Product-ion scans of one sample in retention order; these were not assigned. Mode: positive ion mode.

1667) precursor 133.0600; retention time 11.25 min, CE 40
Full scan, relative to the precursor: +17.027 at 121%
• 58.057 — 7
• 86.052 — 100
• 87.036 — 2
• 87.055 — 6
• 133.060 — 16

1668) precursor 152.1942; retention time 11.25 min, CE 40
• 74.845 — 6
• 81.303 — 7
• 81.539 — 6
• 84.883 — 7
• 86.444 — 8
• 88.058 — 100
• 88.358 — 9
• 100.535 — 7
• 107.420 — 7
• 115.406 — 7
• 135.067 — 66

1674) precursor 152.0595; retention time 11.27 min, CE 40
• 59.060 — 9
• 88.058 — 100
• 105.085 — 6
• 106.068 — 2
• 135.067 — 74

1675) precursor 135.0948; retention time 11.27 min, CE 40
• 59.060 — 7
• 88.058 — 100
• 89.042 — 4
• 106.068 — 2

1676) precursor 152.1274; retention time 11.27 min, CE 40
• 59.060 — 9
• 88.058 — 100
• 105.085 — 6
• 106.069 — 2
• 135.067 — 78

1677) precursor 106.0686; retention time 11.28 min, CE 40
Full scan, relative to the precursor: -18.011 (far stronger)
• 59.060 — 54
• 88.058 — 100
• 89.042 — 9
• 106.069 — 4

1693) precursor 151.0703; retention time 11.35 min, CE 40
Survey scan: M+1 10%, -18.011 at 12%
• 58.057 — 11
• 86.052 — 100
• 87.036 — 2
• 87.055 — 13
• 88.058 — 3
• 104.062 — 28
• 133.060 — 28
• 134.063 — 10
• 151.070 — 9

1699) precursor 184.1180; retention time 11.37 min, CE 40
• 60.082 — 29
• 71.073 — 31
• 86.097 — 100
• 98.985 — 44
• 125.000 — 55

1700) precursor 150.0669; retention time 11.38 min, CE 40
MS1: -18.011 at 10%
• 52.938 — 3
• 57.054 — 10
• 58.057 — 4
• 69.041 — 3
• 85.048 — 100
• 86.052 — 47
• 103.059 — 27
• 104.062 — 9
• 132.057 — 35
• 133.060 — 5
• 150.067 — 12

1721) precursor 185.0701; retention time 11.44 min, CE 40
• 60.081 — 11
• 61.085 — 15
• 71.073 — 8
• 72.077 — 24
• 78.050 — 3
• 86.097 — 5
• 87.100 — 100
• 98.985 — 46
• 105.111 — 4
• 125.000 — 36
• 126.003 — 28
• 133.095 — 3

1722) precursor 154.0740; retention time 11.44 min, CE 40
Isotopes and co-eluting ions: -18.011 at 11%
• 60.057 — 14
• 88.059 — 6
• 89.055 — 100
• 107.066 — 31
• 136.064 — 25
• 154.074 — 8

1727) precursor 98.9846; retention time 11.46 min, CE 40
• 57.757 — 53
• 86.694 — 61
• 98.985 — 100

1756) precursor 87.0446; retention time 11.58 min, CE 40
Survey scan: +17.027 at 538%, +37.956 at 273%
• 59.050 — 8
• 70.038 — 15
• 72.077 — 12
• 87.045 — 100

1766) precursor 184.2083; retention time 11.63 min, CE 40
• 52.055 — 87
• 56.006 — 99
• 136.973 — 100

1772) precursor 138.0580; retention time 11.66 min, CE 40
• 76.031 — 100
• 91.050 — 65
• 120.047 — 8
• 120.986 — 3
• 133.843 — 4
• 138.057 — 6

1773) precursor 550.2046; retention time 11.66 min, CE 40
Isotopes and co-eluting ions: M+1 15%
• 59.074 — 11
• 99.090 — 14
• 104.108 — 28
• 125.000 — 17
• 184.074 — 23
• 216.074 — 100
• 216.099 — 22
• 279.249 — 18
• 367.138 — 53
• 430.686 — 13
• 544.085 — 14
• 550.203 — 23

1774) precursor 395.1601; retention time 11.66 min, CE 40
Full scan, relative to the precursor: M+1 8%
• 86.010 — 5
• 86.097 — 20
• 98.985 — 10
• 125.000 — 20
• 184.073 — 100
• 186.931 — 6
• 249.122 — 6
• 262.160 — 6
• 353.425 — 8
• 395.161 — 50

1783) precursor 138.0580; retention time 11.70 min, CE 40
• 69.811 — 63
• 77.028 — 93
• 92.047 — 100
• 133.842 — 88

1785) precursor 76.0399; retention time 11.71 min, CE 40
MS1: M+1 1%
• 56.548 — 12
• 61.169 — 10
• 69.076 — 10
• 76.040 — 100

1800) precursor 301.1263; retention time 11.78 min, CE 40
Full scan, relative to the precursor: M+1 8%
• 86.097 — 14
• 142.060 — 10
• 184.073 — 100
• 225.813 — 16
• 226.201 — 10

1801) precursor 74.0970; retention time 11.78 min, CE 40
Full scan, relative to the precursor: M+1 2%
• 52.395 — 3
• 74.097 — 100

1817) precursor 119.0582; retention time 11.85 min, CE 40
• 67.060 — 31
• 72.057 — 32
• 73.060 — 67
• 74.043 — 29
• 76.040 — 82
• 77.043 — 100
• 102.038 — 88

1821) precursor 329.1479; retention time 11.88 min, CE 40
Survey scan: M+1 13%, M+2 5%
• 56.945 — 7
• 78.984 — 6
• 143.064 — 6
• 212.095 — 100
• 216.865 — 38
• 216.890 — 13

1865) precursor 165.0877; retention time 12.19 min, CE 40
• 60.057 — 5
• 87.053 — 2
• 88.061 — 6
• 89.068 — 16
• 93.895 — 2
• 100.056 — 11
• 102.072 — 7
• 118.079 — 100
• 157.082 — 3
• 165.088 — 36

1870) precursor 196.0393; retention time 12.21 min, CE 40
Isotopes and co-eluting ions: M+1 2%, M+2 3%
• 66.062 — 62
• 84.867 — 72
• 126.921 — 63
• 150.033 — 100

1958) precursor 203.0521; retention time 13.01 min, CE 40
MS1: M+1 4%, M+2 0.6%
• 84.081 — 13
• 112.113 — 21
• 129.139 — 33
• 186.931 — 7
• 203.052 — 100

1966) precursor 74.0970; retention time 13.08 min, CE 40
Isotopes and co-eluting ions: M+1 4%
• 52.122 — 2
• 63.855 — 2
• 64.730 — 2
• 74.097 — 100

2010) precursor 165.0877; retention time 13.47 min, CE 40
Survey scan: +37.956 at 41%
• 60.911 — 5
• 65.906 — 6
• 89.068 — 16
• 100.056 — 10
• 102.072 — 9
• 118.079 — 100
• 165.088 — 38

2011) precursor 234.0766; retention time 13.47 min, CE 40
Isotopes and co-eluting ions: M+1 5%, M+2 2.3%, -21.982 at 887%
• 51.291 — 20
• 62.391 — 18
• 67.873 — 20
• 75.662 — 18
• 84.530 — 17
• 88.692 — 19
• 96.168 — 20
• 103.350 — 17
• 109.469 — 20
• 144.993 — 54
• 203.642 — 18
• 218.747 — 100
• 234.076 — 55

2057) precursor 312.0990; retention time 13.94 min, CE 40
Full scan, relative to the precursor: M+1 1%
• 88.058 — 75
• 135.067 — 47
• 217.108 — 100
• 267.303 — 14
• 312.100 — 23

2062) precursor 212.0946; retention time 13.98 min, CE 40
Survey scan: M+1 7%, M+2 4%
• 74.054 — 82
• 88.076 — 100
• 141.027 — 73
• 157.078 — 85

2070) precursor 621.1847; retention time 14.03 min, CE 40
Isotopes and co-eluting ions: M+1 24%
• 55.071 — 5
• 76.022 — 9
• 85.040 — 14
• 130.050 — 6
• 177.032 — 17
• 211.017 — 5
• 217.165 — 13
• 217.192 — 19
• 224.061 — 5
• 234.053 — 14
• 236.060 — 13
• 262.064 — 5
• 355.071 — 13
• 487.125 — 14
• 489.133 — 13
• 495.765 — 5
• 603.169 — 5
• 621.185 — 100

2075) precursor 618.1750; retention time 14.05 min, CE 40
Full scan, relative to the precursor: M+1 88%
• 85.040 — 8
• 130.049 — 7
• 177.033 — 18
• 181.205 — 6
• 231.042 — 11
• 235.021 — 9
• 236.059 — 14
• 330.731 — 6
• 353.424 — 8
• 355.073 — 21
• 484.112 — 9
• 489.133 — 15
• 618.176 — 100

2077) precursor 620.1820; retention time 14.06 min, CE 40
• 54.968 — 15
• 66.987 — 16
• 217.149 — 100
• 226.194 — 20
• 466.742 — 24
• 620.180 — 71

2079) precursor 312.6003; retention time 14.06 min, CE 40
• 88.058 — 38
• 133.838 — 28
• 217.122 — 87
• 217.149 — 100

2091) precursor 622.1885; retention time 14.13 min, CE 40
• 50.023 — 8
• 76.022 — 10
• 85.040 — 16
• 177.032 — 14
• 186.930 — 8
• 217.234 — 63
• 234.052 — 13
• 235.020 — 8
• 235.056 — 14
• 236.059 — 18
• 346.826 — 9
• 353.409 — 9
• 488.126 — 16
• 622.187 — 100

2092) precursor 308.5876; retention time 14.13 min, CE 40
• 54.911 — 68
• 114.867 — 61
• 226.187 — 100
• 279.258 — 89

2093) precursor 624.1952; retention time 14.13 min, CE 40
• 53.905 — 24
• 118.002 — 21
• 161.873 — 25
• 174.101 — 21
• 184.217 — 20
• 489.242 — 24
• 624.190 — 100

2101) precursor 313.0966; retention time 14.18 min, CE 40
• 76.022 — 26
• 76.040 — 18
• 88.059 — 68
• 135.067 — 41
• 179.048 — 34
• 193.133 — 13
• 217.140 — 100
• 226.193 — 14

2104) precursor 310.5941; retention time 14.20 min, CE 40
• 76.040 — 27
• 85.048 — 27
• 86.052 — 25
• 88.058 — 37
• 132.058 — 16
• 135.066 — 38
• 157.073 — 16
• 186.933 — 22
• 217.168 — 100
• 226.195 — 16

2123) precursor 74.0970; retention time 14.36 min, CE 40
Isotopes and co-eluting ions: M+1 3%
• 51.534 — 1
• 69.542 — 1
• 74.097 — 100

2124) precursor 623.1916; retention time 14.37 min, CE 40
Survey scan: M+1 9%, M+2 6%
• 51.037 — 6
• 85.040 — 12
• 177.032 — 16
• 186.937 — 11
• 211.021 — 8
• 236.060 — 31
• 242.178 — 7
• 355.074 — 16
• 428.129 — 7
• 484.150 — 7
• 489.135 — 36
• 623.193 — 100

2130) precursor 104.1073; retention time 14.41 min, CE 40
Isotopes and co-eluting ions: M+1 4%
• 51.033 — 2
• 58.066 — 7
• 60.081 — 39
• 104.107 — 100

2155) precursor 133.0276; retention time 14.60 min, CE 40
• 52.895 — 91
• 55.929 — 95
• 58.034 — 98
• 66.014 — 85
• 67.984 — 100
• 70.995 — 86
• 76.966 — 81
• 114.988 — 96
• 123.043 — 91

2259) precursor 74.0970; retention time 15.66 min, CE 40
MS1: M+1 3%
• 55.134 — 2
• 67.051 — 2
• 74.097 — 100

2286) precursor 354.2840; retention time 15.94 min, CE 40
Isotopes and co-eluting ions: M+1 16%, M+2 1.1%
• 57.451 — 13
• 69.518 — 15
• 70.296 — 15
• 133.843 — 16
• 218.147 — 100
• 303.522 — 28

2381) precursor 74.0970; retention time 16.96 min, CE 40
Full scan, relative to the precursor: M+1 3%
• 51.689 — 3
• 55.138 — 2
• 57.088 — 2
• 69.814 — 3
• 74.097 — 100

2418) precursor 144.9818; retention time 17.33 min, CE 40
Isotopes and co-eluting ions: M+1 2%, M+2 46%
• 56.806 — 19
• 61.491 — 17
• 62.930 — 46
• 66.278 — 18
• 81.076 — 18
• 121.966 — 100

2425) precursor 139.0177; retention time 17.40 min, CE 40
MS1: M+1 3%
• 56.965 — 100
• 84.033 — 75
• 121.039 — 69

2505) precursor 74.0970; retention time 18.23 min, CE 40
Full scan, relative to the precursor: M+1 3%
• 53.619 — 2
• 68.051 — 2
• 74.097 — 100

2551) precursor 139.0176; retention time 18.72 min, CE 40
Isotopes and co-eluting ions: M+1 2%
• 59.000 — 85
• 87.024 — 74
• 121.040 — 100
• 133.838 — 82

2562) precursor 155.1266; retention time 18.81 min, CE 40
• 72.861 — 9
• 90.095 — 100
• 92.571 — 11
• 110.633 — 9
• 123.772 — 10
• 133.630 — 10
• 137.104 — 32
• 144.535 — 9
• 145.818 — 10

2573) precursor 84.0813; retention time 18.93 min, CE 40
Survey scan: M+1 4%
• 52.428 — 4
• 56.050 — 24
• 84.081 — 100

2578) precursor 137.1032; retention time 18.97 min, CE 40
• 90.095 — 100
• 100.029 — 7
• 119.117 — 8
• 137.103 — 25

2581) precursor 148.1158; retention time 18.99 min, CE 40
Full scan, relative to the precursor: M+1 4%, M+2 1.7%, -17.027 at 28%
• 72.104 — 13
• 84.081 — 26
• 85.085 — 100
• 131.089 — 44

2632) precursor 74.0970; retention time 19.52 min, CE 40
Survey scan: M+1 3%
• 53.318 — 2
• 60.403 — 2
• 74.097 — 100

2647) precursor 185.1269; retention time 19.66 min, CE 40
• 64.051 — 65
• 75.076 — 100
• 89.126 — 25
• 185.127 — 67

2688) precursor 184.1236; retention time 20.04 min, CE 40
• 51.290 — 77
• 58.851 — 85
• 63.254 — 72
• 69.449 — 100
• 78.268 — 77
• 79.897 — 79
• 108.070 — 74

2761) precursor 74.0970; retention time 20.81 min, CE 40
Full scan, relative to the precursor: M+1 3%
• 52.924 — 2
• 56.547 — 2
• 60.474 — 2
• 74.097 — 100

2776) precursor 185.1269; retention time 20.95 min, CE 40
• 56.943 — 11
• 64.051 — 34
• 75.076 — 100
• 122.072 — 11
• 122.084 — 28
• 138.106 — 13
• 185.127 — 81

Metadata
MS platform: Thermo Q Exactive Orbitrap
Sample: run type: medium control; material: DMEM with 10% fetal bovine serum; chromatography: HILIC; SeQuant ZIC-pHILIC 5um polymer, 150x2.1mm; group: VEH
Title: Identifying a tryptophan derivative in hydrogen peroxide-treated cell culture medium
